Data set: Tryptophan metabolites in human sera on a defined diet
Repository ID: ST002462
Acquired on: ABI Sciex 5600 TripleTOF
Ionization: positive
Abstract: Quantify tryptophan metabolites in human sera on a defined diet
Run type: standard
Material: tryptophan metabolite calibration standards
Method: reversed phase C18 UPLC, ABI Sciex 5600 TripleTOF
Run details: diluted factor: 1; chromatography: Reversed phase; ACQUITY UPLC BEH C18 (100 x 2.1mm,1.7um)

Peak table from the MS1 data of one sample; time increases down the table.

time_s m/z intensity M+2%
180 207.973 1.3e2 -
180 339.311 1.1e2 -
180 247.925 1.0e2 -
180 290.894 1.0e2 -
180 224.096 9.5e1 -
180 206.010 8.6e1 -
180 200.150 8.1e1 -
180 225.940 7.9e1 -
180 165.111 7.7e1 -
180 213.913 7.7e1 -
182 130.171 2.3e2 -
182 260.969 1.1e2 -
182 259.921 1.0e2 -
182 223.196 9.5e1 -
182 157.100 8.1e1 -
182 240.207 8.1e1 -
182 168.084 8.1e1 -
182 146.947 7.9e1 -
182 195.197 6.4e1 -
182 97.109 5.2e1 -
184 122.091 7.6e1 -
186 336.176 7.2e1 -
186 163.130 5.5e1 -
186 225.116 5.1e1 -
189 195.142 2.2e2 -
189 246.888 1.3e2 -
189 213.150 9.5e1 -
189 188.959 9.4e1 -
189 276.943 9.2e1 -
189 185.982 8.9e1 -
189 215.995 8.5e1 -
189 147.038 8.1e1 -
189 175.137 7.4e1 -
189 157.113 6.6e1 -
189 143.121 6.2e1 -
189 221.140 5.3e1 -
189 182.082 4.9e1 -
191 209.963 1.3e2 -
191 244.989 9.9e1 -
191 146.133 4.3e1 -
193 258.920 1.7e2 -
196 190.125 6.7e1 -
196 100.120 6.1e1 -
200 223.089 8.6e1 -
203 187.080 1.8e2 -
203 245.922 1.4e2 -
203 225.932 1.1e2 -
203 185.110 9.6e1 -
203 215.149 8.9e1 -
203 191.126 8.6e1 -
203 181.142 4.6e1 -
205 128.085 1.1e2 -
207 197.932 1.2e2 -
207 189.885 8.3e1 -
207 200.118 8.1e1 -
207 278.946 6.7e1 -
207 105.965 6.4e1 -
207 165.107 6.2e1 -
207 180.082 5.9e1 -
209 195.138 1.2e2 -
209 157.101 8.8e1 -
209 171.164 8.5e1 -
209 167.124 8.3e1 -
209 79.060 4.5e1 -
212 239.118 1.6e2 -
212 156.118 1.0e2 -
212 132.977 1.0e2 -
212 146.945 7.8e1 -
214 185.114 7.5e1 -
214 79.005 6.3e1 -
214 72.086 6.2e1 -
214 88.083 5.3e1 -
214 56.945 4.7e1 -
214 70.070 4.3e1 -
216 143.049 2.3e2 -
216 178.140 2.2e2 -
216 297.114 2.0e2 -
216 149.969 1.9e2 -
216 246.892 1.9e2 -
216 351.348 1.9e2 -
216 260.972 1.8e2 -
216 104.963 1.7e2 -
216 133.043 1.6e2 -
216 201.030 1.6e2 -
216 99.957 1.6e2 -
216 372.150 1.5e2 -
216 131.942 1.5e2 -
216 185.944 1.4e2 -
216 284.240 1.4e2 -
216 185.006 1.3e2 -
216 138.068 1.3e2 -
216 133.963 1.3e2 -
216 116.937 1.2e2 -
216 111.127 1.2e2 -
216 139.979 1.2e2 -
216 224.093 1.2e2 -
216 138.993 1.2e2 -
216 183.134 1.1e2 -
216 181.001 1.1e2 -
216 196.934 1.0e2 -
